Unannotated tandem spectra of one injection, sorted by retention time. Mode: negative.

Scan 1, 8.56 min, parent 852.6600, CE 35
806.649 100
644.599 23
642.560 17
750.860 16
300.787 15
400.178 15
730.472 15
185.210 14
193.894 14
127.826 11

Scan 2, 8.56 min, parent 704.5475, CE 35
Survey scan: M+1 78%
139.007 100
578.497 19
133.863 16
132.830 15
127.140 15
324.009 15

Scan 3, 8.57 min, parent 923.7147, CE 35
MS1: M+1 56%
281.246 100
255.231 93
253.217 87
112.985 69
247.947 53
367.699 52
187.197 51
171.047 49
120.892 46

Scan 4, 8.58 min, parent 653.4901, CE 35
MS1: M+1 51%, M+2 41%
547.345 100
570.697 93
480.434 87
246.921 86
355.135 86
94.110 82
318.767 81
458.265 77

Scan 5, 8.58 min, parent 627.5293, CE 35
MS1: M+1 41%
537.179 100
125.134 97
283.702 95
84.948 91
223.900 90
94.922 89
170.122 83

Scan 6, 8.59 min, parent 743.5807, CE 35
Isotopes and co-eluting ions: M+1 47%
697.383 100
356.343 29
388.665 26
356.369 23
193.833 21
109.912 18
129.168 17
90.106 16
136.039 16

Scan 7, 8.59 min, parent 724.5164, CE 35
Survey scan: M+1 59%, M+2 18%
100.934 100
158.976 95
115.921 58
418.934 10
264.803 9
97.907 8
614.468 8
442.829 8
94.998 8
143.059 8

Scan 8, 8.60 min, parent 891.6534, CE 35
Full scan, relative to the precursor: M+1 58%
281.247 100
255.232 62
679.797 45
831.669 43
870.406 41
736.950 38
229.132 37
196.179 36
409.706 33
143.994 28

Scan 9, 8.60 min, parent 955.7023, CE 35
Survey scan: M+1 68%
909.646 100
819.581 37
777.542 33
253.216 24
255.232 23
281.247 21
820.790 13
369.733 12
228.933 11
501.030 11

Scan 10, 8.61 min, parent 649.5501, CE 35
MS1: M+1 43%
84.009 100
564.536 45
92.099 31
94.892 29
176.226 27
95.040 26

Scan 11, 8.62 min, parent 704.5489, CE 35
139.007 100
568.728 39
112.986 37
539.661 36
88.959 34
88.018 29
86.954 27

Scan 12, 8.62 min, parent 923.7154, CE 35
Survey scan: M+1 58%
255.232 100
253.216 85
281.248 83
626.413 80
295.006 58
293.863 57
375.991 55
275.981 54
176.171 48
147.171 40

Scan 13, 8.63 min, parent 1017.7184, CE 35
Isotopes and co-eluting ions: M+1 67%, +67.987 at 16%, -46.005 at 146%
112.985 100
281.247 21
809.130 15
967.301 13
139.006 13
700.059 12
784.716 12
334.860 11
735.246 11
784.104 11

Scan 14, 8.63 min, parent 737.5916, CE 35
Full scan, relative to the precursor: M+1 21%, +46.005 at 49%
737.593 100
255.232 62
471.329 53
97.065 52
610.348 42
170.851 35
132.926 31
172.884 30
124.980 30
115.074 28

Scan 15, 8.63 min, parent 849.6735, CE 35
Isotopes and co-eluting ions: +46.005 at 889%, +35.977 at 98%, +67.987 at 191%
789.646 100
803.637 71
281.247 54
539.393 42
139.112 25
201.112 19
168.042 18
183.101 9
822.117 6
755.204 6

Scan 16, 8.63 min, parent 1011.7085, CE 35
672.148 100
967.518 96
268.005 95
341.813 91
484.147 90
353.657 90
180.898 86
281.247 84
136.839 76
115.844 69

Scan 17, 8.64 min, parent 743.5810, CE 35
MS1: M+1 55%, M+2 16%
697.381 100
451.341 32
533.246 27
194.957 26
182.063 24
154.100 21
155.931 21
124.146 21
93.939 19
108.860 17

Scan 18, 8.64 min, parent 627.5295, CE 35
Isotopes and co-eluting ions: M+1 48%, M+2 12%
267.806 100
399.163 92
580.494 90
502.399 83
219.071 83
107.854 79
353.868 73
164.879 72

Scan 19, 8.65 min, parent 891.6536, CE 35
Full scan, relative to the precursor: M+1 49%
281.247 100
845.651 54
831.657 40
255.231 37
640.555 35
542.377 32
588.587 32
203.783 27
104.940 23
126.859 23

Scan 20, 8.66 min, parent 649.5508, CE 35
173.411 100
173.401 77
125.394 18
187.234 17
112.330 16
147.629 16
100.028 16
97.314 16
132.378 16
185.489 15

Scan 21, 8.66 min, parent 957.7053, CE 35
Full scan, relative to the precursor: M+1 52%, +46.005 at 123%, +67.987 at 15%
911.648 100
680.415 44
779.541 41
825.101 37
281.247 34
178.909 34
190.989 33
195.773 31
166.168 31
161.997 30

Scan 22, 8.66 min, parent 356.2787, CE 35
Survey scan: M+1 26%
356.279 100
108.875 11
339.183 11
232.760 9
65.072 9

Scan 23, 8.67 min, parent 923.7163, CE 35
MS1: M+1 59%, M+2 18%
255.231 100
253.216 93
247.999 78
338.782 75
672.237 75
378.714 74
823.273 73
388.287 72
452.515 70
312.790 70

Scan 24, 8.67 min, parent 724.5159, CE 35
484.330 100
355.123 90
158.975 87
409.435 83
351.901 83
105.016 79

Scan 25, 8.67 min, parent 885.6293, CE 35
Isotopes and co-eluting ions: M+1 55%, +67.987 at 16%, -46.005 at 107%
112.985 100
757.620 90
513.038 24
682.591 22
301.270 20
391.894 19
112.989 16
194.238 16
125.117 16
111.104 11

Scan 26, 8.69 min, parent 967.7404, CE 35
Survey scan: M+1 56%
255.232 100
295.226 54
281.247 21
297.242 18
615.112 14
311.222 12
318.064 12
350.905 12
754.109 12
666.390 12

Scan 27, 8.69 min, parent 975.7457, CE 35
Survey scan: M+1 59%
281.247 100
604.382 51
279.128 47
398.030 45
139.816 38
150.056 37
159.016 37
149.844 36
129.871 32
147.902 30

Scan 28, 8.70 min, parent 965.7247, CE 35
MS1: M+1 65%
281.247 100
255.232 96
253.216 58
279.233 27
209.117 20
291.191 18
464.000 17
326.099 17
557.420 17
362.819 17

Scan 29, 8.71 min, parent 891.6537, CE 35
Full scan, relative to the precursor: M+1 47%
281.247 100
850.456 32
827.640 32
601.309 26
246.134 26
298.845 25
173.932 23
145.087 21
143.014 21
121.840 17

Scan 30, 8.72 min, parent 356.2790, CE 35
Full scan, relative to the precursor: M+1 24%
356.279 100
173.402 47
173.411 33
103.840 15
224.638 15
254.471 14
241.250 14
234.158 13
85.427 12
80.699 11

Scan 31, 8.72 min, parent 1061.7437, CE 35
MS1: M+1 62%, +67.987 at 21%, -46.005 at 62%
112.985 100
932.828 49
753.897 44
561.276 43
483.882 38
335.138 35
225.747 33
115.920 30
122.025 28
115.837 25

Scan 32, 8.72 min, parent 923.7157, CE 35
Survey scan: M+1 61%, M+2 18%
255.232 100
253.215 65
281.247 59
722.492 36
159.169 30
529.849 30
332.991 30
226.238 30
172.119 26
119.956 26

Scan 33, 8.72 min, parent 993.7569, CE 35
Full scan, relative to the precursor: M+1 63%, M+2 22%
281.247 100
295.226 46
297.242 23
664.754 16
946.766 15
593.664 15
539.957 14
618.425 14
439.226 14
344.008 13

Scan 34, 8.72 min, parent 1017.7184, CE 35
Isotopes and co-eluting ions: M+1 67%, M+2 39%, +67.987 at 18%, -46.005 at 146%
112.985 100
676.950 12
524.695 11
297.270 10
158.045 9
147.061 8
114.061 7
112.915 6

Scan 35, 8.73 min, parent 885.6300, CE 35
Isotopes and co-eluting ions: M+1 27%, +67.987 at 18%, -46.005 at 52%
112.985 100
757.620 95
430.517 40
602.041 34
688.819 32
394.690 31
286.196 30
289.334 29
151.107 25
121.159 24

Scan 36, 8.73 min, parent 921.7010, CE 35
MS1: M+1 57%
743.606 100
875.699 64
255.232 60
253.216 41
857.677 37
281.247 34
742.605 26
413.081 20
298.141 20
757.823 18

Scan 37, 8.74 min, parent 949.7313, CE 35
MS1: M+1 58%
255.232 100
573.898 92
563.837 84
281.247 84
253.216 82
207.094 80
265.104 73
313.200 68
262.224 65
156.961 64

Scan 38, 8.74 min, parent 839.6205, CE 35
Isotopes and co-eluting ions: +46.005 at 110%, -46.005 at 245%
408.824 100
255.231 96
839.630 96
364.725 90
827.903 89
331.386 79
192.992 73
163.146 70
207.827 69
204.901 68

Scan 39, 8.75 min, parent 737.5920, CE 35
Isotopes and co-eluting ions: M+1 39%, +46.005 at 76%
737.596 100
721.485 97
385.846 90
320.159 86
205.218 81
413.658 81
97.065 78
204.774 70
113.950 52
112.007 51

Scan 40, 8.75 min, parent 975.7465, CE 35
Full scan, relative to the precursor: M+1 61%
281.247 100
975.753 60
279.232 56
901.795 42
299.282 39
364.236 38
413.000 37
336.710 37
745.990 36
168.134 34

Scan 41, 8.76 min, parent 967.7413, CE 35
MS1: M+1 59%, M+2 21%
255.231 100
295.226 56
281.247 45
297.242 17
886.024 14
547.139 13
295.895 12
247.738 12
698.064 12
350.959 11

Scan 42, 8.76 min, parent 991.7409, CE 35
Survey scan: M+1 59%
281.247 100
279.231 22
209.118 19
177.967 15
233.297 15
266.071 15
244.038 14
247.129 14
193.094 13
142.153 12

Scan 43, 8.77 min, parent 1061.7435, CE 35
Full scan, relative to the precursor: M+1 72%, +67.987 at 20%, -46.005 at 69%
112.985 100
271.159 31
325.707 31
624.097 30
238.075 28
239.203 27

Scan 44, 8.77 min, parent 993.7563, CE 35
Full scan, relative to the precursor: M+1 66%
281.247 100
295.226 45
297.241 25
781.230 13
658.893 12
255.231 12
895.449 12
151.079 11
334.898 10
382.016 10

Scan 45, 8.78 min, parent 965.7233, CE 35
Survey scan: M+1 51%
255.231 100
281.247 79
253.216 28
939.935 26
859.422 25
665.722 23
256.234 22
225.082 21
113.868 16
97.882 14

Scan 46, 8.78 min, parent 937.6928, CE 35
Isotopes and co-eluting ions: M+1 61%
255.231 100
891.619 69
253.216 58
773.592 48
281.247 47
227.201 23
594.828 13
345.059 12
258.849 11
153.091 11

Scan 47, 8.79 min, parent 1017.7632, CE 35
112.985 100
281.247 42
236.737 21
509.943 20
318.233 19
743.796 19
443.730 18
349.317 17
310.001 17
550.455 17

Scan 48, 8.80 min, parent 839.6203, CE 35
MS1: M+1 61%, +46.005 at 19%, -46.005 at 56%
793.642 100
255.232 41
215.127 38
281.247 32
197.117 24
684.287 21
703.563 21
318.196 19
271.153 19
198.120 18

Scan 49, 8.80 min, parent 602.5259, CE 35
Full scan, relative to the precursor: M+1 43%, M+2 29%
184.949 100
359.227 99
394.889 93
423.218 87
93.074 87
335.842 86
181.880 84
110.114 80

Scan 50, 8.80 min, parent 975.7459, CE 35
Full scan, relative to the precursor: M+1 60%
281.248 100
951.591 45
259.102 44
566.743 41
708.114 40
696.383 40
189.846 39
153.901 39
665.061 39
154.058 37

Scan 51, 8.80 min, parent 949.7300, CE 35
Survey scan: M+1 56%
281.248 100
253.216 78
255.231 73
752.717 47
818.195 47
865.422 45
647.415 42
484.948 41
221.246 40
161.199 39

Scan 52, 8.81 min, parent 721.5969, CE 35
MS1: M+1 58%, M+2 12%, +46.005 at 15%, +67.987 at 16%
721.603 100
97.066 86
457.356 61
675.571 26
187.951 18
239.234 17
380.100 16
159.067 16
572.759 16
458.356 16

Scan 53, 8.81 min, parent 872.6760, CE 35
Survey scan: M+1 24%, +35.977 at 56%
826.675 100
794.772 20
240.108 20
577.977 19
412.108 18
245.192 18
343.061 17
154.165 15
195.078 14
163.076 14

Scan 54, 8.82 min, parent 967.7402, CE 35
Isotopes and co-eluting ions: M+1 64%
255.232 100
281.247 72
327.216 31
715.626 22
702.512 21
453.411 19
321.211 18
700.597 17
210.878 15
150.994 13

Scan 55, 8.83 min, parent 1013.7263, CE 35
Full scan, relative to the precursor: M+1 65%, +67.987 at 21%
970.716 100
646.611 6
808.664 5
390.371 4
790.654 3
281.247 3
107.861 3
107.857 2
112.985 2
101.024 2

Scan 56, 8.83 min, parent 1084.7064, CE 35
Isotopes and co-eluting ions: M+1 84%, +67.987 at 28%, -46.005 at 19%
970.719 100
112.985 46
992.699 29
930.506 29
573.371 28
681.847 27
457.290 26
860.804 25
255.956 24
317.275 24

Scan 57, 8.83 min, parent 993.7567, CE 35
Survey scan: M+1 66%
281.247 100
255.232 19
372.320 13
413.244 13
455.752 12
871.800 12
667.885 12
169.816 11
258.719 11
203.957 11

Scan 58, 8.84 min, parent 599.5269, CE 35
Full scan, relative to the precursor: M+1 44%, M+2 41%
463.272 100
553.321 30
140.073 18
279.262 18
154.937 18
141.171 16
132.945 16
161.876 15

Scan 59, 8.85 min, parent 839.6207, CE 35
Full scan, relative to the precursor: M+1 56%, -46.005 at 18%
793.641 100
255.231 67
281.247 55
215.128 48
780.288 43
256.235 36
369.798 33
596.628 33
262.117 30
145.972 29

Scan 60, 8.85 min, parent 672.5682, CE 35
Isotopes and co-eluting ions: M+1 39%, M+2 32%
672.570 100
265.158 79
243.098 76
375.679 68
165.862 67
248.084 65
97.860 64
80.025 63
97.873 63

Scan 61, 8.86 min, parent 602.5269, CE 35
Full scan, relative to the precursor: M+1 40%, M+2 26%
173.409 100
181.706 12
602.532 11
120.562 10
557.407 10
87.494 8

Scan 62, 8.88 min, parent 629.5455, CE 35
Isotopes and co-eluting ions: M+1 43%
550.783 100
368.356 100
548.188 96
577.112 95
560.272 93
414.106 92
255.196 89
121.913 85
349.289 85
205.799 84

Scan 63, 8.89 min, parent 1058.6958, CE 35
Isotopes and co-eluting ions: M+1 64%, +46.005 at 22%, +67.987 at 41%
944.698 100
112.985 71
557.103 42
295.771 40
195.810 38
280.716 37
157.984 35
189.820 33
151.921 31
145.105 29

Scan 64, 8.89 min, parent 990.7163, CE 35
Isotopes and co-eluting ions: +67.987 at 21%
944.700 100
620.597 6
364.357 4
782.648 4
281.247 3
764.637 3
104.970 3
113.024 2
944.812 2
104.966 2

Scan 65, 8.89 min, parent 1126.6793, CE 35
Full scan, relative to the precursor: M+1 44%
112.985 100
501.258 88
264.002 80
190.012 72
132.055 70
224.981 70
163.897 64
120.844 59
113.878 46

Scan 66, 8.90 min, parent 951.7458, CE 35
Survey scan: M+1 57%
255.232 100
281.248 32
598.323 32
805.451 29
406.448 28
190.809 28
209.047 26
770.985 26
167.094 23
209.071 23

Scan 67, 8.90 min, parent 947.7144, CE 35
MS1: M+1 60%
281.247 100
883.693 51
255.231 40
253.216 37
560.886 36
901.704 36
647.709 32
925.199 28
446.251 28
343.878 28

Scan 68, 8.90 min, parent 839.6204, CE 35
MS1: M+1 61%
255.231 100
281.247 73
401.220 43
199.097 40
338.706 38
578.678 34
310.671 33
242.851 31
202.973 31
193.848 28

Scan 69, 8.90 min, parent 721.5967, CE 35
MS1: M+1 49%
721.600 100
97.066 64
629.522 45
457.353 43
675.564 39
608.178 30
294.251 27
632.785 25
499.902 25
430.151 24

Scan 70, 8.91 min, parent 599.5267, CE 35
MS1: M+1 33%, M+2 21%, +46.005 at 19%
463.272 100
553.320 41
579.497 26
517.192 22
595.853 21
174.954 20
222.158 19
392.904 19
551.540 18
153.197 18

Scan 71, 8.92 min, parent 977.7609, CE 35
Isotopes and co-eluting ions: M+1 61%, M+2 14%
976.217 100
491.808 90
283.191 90
572.871 83
215.965 77
198.072 75
194.221 69
170.115 68
121.994 67
141.960 59

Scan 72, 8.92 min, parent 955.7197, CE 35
909.647 100
777.540 58
819.579 39
255.232 12
826.850 11
596.660 11
321.316 11
759.526 10
441.465 9
332.268 8

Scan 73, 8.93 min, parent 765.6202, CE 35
629.521 100
719.571 62
628.521 20
627.518 18
703.538 11
701.563 4
611.510 4
334.324 3
657.344 3
662.553 3

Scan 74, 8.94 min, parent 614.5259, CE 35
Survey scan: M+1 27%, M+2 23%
379.380 100
576.709 93
531.800 83
108.004 82
156.833 74

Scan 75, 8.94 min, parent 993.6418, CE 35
797.651 100
112.985 94
281.247 53
180.972 27
947.716 20
619.550 16
391.370 14
819.906 14
245.005 12
146.189 12

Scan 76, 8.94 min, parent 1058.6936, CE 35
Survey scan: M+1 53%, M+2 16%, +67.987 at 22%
944.700 100
112.985 58
873.137 39
790.889 35
737.229 33
665.694 32
337.084 31
160.169 31
228.073 31
232.947 30

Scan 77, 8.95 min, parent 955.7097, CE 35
909.646 100
777.542 65
819.583 37
891.797 12
716.659 11
258.271 11
562.105 11
349.873 11
894.625 11
721.660 11

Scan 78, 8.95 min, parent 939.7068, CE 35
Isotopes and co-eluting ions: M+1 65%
893.621 100
761.425 70
253.216 47
255.232 40
327.215 34
212.115 26
181.843 25
179.106 25
213.872 25
301.897 24

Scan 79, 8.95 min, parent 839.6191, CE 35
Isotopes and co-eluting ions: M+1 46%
255.232 100
793.649 73
546.541 61
726.626 61
281.248 55
194.248 51
616.935 49
412.009 49
160.052 36
117.004 36

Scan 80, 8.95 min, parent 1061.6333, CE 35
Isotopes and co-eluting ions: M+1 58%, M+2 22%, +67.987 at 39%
112.985 100
248.959 37
690.512 24
755.244 22
348.348 22
600.543 21
300.336 20
291.249 17
133.857 15
114.935 13

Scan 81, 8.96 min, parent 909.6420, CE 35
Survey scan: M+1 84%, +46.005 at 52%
96.959 100
909.643 91
797.654 47
200.146 36
396.172 33
404.869 32
96.969 32
446.666 32
257.007 32
160.953 25

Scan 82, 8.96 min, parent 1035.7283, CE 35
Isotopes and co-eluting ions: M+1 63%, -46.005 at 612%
884.101 100
789.757 97
112.985 89
514.333 87
537.249 85
1013.024 83
311.799 73
158.158 54
126.006 46
101.060 42

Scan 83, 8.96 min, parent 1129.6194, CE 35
248.960 100
647.607 85
112.985 74
324.794 73
304.149 67
233.209 64
219.002 63
186.156 62
237.972 55
150.175 52

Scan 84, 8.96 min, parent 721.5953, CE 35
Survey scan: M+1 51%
721.600 100
90.084 71
125.097 68
149.152 56

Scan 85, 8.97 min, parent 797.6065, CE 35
751.604 100
619.406 81
283.263 64
751.504 39
255.232 36
513.377 33
111.081 25
579.059 14
409.925 14
231.125 14

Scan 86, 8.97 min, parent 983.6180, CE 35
281.247 100
255.232 99
281.156 35
609.784 34
527.319 34
102.956 33
905.854 30
262.242 29
313.820 28
169.085 27

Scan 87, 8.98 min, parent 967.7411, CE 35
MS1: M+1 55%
281.247 100
255.232 95
209.117 19
327.216 11
309.206 10
967.732 8
803.638 8
112.985 8
765.212 7
458.787 7

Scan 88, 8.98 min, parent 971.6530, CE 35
281.247 100
907.699 40
158.977 26
925.707 25
287.163 13
208.188 12
310.732 12
243.870 11
255.230 11
127.844 10

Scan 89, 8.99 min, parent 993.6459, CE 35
112.985 100
797.651 77
281.247 63
180.972 19
857.677 8
746.862 7
283.263 7
575.660 7
537.208 6
179.827 6

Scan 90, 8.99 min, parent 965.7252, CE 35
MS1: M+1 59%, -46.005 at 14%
281.247 100
255.232 83
253.216 21
801.614 19
763.611 17
509.315 14
512.175 13
599.734 13
282.249 13
264.143 12

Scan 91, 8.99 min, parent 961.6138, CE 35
174.955 100
146.960 56
897.673 20
366.938 14
424.343 13
456.233 13
472.255 13
270.201 13
158.028 10
99.853 7

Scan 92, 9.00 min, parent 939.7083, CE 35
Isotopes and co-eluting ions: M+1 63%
893.623 100
255.232 72
761.426 34
629.321 32
737.588 29
676.412 27
460.449 26
280.835 24
550.706 23
391.008 23

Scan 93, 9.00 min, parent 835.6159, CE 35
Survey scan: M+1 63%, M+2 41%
791.638 100
125.096 50
281.247 24
283.263 21
527.394 21
701.561 18
525.378 16
187.096 13
309.278 11
261.133 10

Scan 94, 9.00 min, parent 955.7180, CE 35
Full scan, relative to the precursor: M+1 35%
909.647 100
777.542 54
819.581 40
255.232 14
891.621 13
281.247 11
300.140 9
885.902 9
801.574 9
401.120 9

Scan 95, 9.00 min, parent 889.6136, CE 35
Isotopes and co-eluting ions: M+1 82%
771.636 100
102.956 97
337.408 78
852.597 71
350.294 68
535.534 66
396.206 65
497.545 64
135.937 46
99.923 36

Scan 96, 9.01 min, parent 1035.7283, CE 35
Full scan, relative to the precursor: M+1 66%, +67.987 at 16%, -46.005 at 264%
112.985 100
626.901 34
364.936 28
570.419 27
187.844 24
400.996 24
147.184 23
156.118 22
115.063 17
104.021 15

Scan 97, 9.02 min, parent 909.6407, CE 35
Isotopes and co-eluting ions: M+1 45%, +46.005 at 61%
909.646 100
96.960 79
514.191 54
491.220 50
557.400 45
472.559 42
336.394 38
344.172 37
215.944 37
177.899 36

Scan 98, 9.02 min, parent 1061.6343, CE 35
112.985 100
849.156 50
506.993 49
759.728 43
903.517 40
197.198 38
322.223 38
327.056 38
321.287 37
540.188 37

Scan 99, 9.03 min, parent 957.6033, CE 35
255.231 100
911.647 97
771.632 92
102.956 58
779.541 58
837.829 58
540.066 51
723.276 50
391.265 48
319.100 45

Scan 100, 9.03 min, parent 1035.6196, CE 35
112.985 100
668.898 20
275.020 19
368.792 18
541.680 17
172.934 16
170.037 15
112.104 12
119.956 12

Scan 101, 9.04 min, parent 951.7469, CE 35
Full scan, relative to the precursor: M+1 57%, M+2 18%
255.232 100
164.926 69
96.959 68
912.980 68
452.306 63
448.933 55
239.159 55
176.013 53
451.726 52
152.950 50

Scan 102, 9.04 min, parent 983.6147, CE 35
281.247 100
255.232 93
315.100 21
340.364 20
497.855 18
101.973 12

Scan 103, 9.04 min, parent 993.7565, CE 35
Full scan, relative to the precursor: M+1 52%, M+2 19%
281.247 100
112.985 44
797.650 30
180.972 12
209.117 10
376.164 6
518.567 6
155.107 6
884.807 6
534.774 6

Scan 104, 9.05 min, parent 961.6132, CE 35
174.955 100
146.960 57
118.966 13
897.674 8
350.000 6
902.905 6
656.450 6
281.247 6
716.348 6
460.973 5

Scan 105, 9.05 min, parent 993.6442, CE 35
281.247 100
112.985 42
797.650 28
209.117 15
901.305 11
155.107 11
510.204 10
327.216 9
639.007 8
456.957 8

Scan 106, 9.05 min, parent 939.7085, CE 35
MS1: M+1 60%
893.623 100
255.232 75
761.420 59
281.247 46
829.375 38
607.700 33
490.075 31
479.310 31
144.042 27
152.183 23

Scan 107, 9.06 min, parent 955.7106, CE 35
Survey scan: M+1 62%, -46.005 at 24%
909.646 100
777.541 35
819.582 30
255.232 11
768.410 7
329.987 7
874.106 7
337.194 6
544.617 6
269.710 5

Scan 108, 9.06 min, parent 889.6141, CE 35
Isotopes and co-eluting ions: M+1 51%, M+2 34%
771.642 100
102.956 75
614.035 47
859.628 43
346.231 41
637.370 38
180.853 37
605.663 36
254.092 35
155.039 35

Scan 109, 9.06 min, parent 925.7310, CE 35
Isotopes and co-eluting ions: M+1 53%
112.985 100
797.652 83
819.578 10
255.231 7
168.042 7
620.217 5
750.210 5
480.712 5
421.658 5
694.053 5

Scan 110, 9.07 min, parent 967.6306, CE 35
281.247 100
255.231 81
112.985 40
771.634 26
209.117 19
803.636 9
725.697 8
220.834 8
155.107 8
337.884 7

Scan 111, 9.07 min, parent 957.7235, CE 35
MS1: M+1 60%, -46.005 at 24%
911.647 100
255.231 52
957.729 44
281.248 29
779.536 29
821.579 26
619.222 19
341.737 18
303.813 17
299.944 16

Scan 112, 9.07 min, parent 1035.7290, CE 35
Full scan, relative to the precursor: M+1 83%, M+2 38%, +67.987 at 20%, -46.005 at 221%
112.985 100
822.550 22
687.357 22
661.747 20
520.430 20
172.201 17
164.946 16
102.102 14
102.012 12
103.951 12

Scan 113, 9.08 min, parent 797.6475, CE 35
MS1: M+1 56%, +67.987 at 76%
619.405 100
751.504 58
797.647 37
520.311 24
140.128 16
98.873 11
85.999 8

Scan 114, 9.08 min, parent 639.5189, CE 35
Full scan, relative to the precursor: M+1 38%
321.109 100
149.955 93
633.117 93
134.991 93
525.340 89

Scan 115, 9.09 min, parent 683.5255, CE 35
505.318 100
637.414 40
281.247 2
391.233 2
487.305 1
523.330 1
175.803 1
373.224 1

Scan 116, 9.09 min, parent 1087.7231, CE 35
112.985 100
910.647 75
888.831 66
812.246 61
208.025 61
730.814 59
900.662 58
333.350 56
232.182 56
576.175 55

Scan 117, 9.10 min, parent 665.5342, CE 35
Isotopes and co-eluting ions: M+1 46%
583.052 100
471.678 97
242.125 96
418.382 94
224.854 92
100.962 91
196.969 88
90.090 85
99.112 81

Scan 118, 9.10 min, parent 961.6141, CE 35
174.955 100
915.692 46
146.960 41
255.231 39
281.247 34
440.870 32
897.680 30
320.655 28
927.260 27
307.221 25

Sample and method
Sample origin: Homo sapiens
Instrument: Obitrap ID-X Tribrid
Study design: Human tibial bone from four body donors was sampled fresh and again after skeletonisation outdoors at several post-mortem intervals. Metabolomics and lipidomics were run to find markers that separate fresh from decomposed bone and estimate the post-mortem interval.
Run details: time: 2-10 days (fresh, pre-placement); decomposition stage: Fresh; method: HILIC, negative ESI, metabolomics; material: tibial bone; clinical group: deceased body donor
Study: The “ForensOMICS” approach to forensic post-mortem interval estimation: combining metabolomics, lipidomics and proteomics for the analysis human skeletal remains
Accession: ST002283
